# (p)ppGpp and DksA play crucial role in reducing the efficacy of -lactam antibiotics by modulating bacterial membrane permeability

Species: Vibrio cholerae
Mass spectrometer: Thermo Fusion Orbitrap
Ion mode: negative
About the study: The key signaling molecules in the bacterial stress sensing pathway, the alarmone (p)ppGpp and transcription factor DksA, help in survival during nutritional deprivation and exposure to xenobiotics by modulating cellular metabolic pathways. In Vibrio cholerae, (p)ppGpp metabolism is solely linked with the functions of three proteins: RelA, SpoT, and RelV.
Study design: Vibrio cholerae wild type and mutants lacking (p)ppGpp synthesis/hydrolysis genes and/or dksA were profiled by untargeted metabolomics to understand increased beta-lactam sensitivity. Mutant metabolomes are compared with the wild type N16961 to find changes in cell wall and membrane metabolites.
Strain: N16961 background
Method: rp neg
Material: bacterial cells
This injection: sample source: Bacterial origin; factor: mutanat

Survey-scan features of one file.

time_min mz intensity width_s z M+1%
10.96 581.526 7.4e3 21 - -
10.96 535.001 6.6e3 7 - -
10.96 371.015 6.6e3 21 - -
10.96 117.056 6.4e3 57 - -
10.96 269.002 6.1e3 19 - -
10.96 565.048 6.0e3 12 - -
10.96 466.996 5.8e3 11 - -
10.96 511.020 5.6e3 14 - -
10.96 437.004 5.5e3 12 - -
10.96 613.012 5.5e3 23 - -
10.96 429.017 5.3e3 32 - -
10.96 290.988 5.3e3 16 - -
10.96 168.992 5.2e3 14 - -
10.96 297.017 4.9e3 23 - -
10.99 218.988 1.2e4 34 - -
10.99 365.004 8.0e3 80 - -
10.99 481.012 7.7e3 59 - -
10.99 515.014 7.6e3 14 - -
10.99 379.001 7.3e3 55 - -
10.99 399.026 6.9e3 23 - -
10.99 547.001 5.4e3 14 - -
10.99 579.027 5.3e3 11 - -
10.99 295.137 5.0e3 11 - -
11.02 293.118 9.1e3 7 - -
11.02 796.436 8.9e3 14 1 59
11.02 369.301 6.7e3 18 - -
11.04 529.306 2.7e4 7 1 19
11.04 437.283 7.8e3 20 - -
11.04 92.008 7.4e3 20 - -
11.04 159.066 6.6e3 71 - -
11.04 316.987 5.1e3 11 - -
11.10 323.635 1.9e4 11 - -
11.10 326.745 1.7e4 11 - -
11.10 986.653 1.3e4 12 1 68
11.10 81.421 8.1e3 9 - -
11.10 651.376 7.2e3 7 - -
11.10 136.892 7.2e3 16 - -
11.13 326.751 2.4e4 7 - -
11.13 323.629 2.2e4 9 - -
11.13 410.162 2.2e4 14 - -
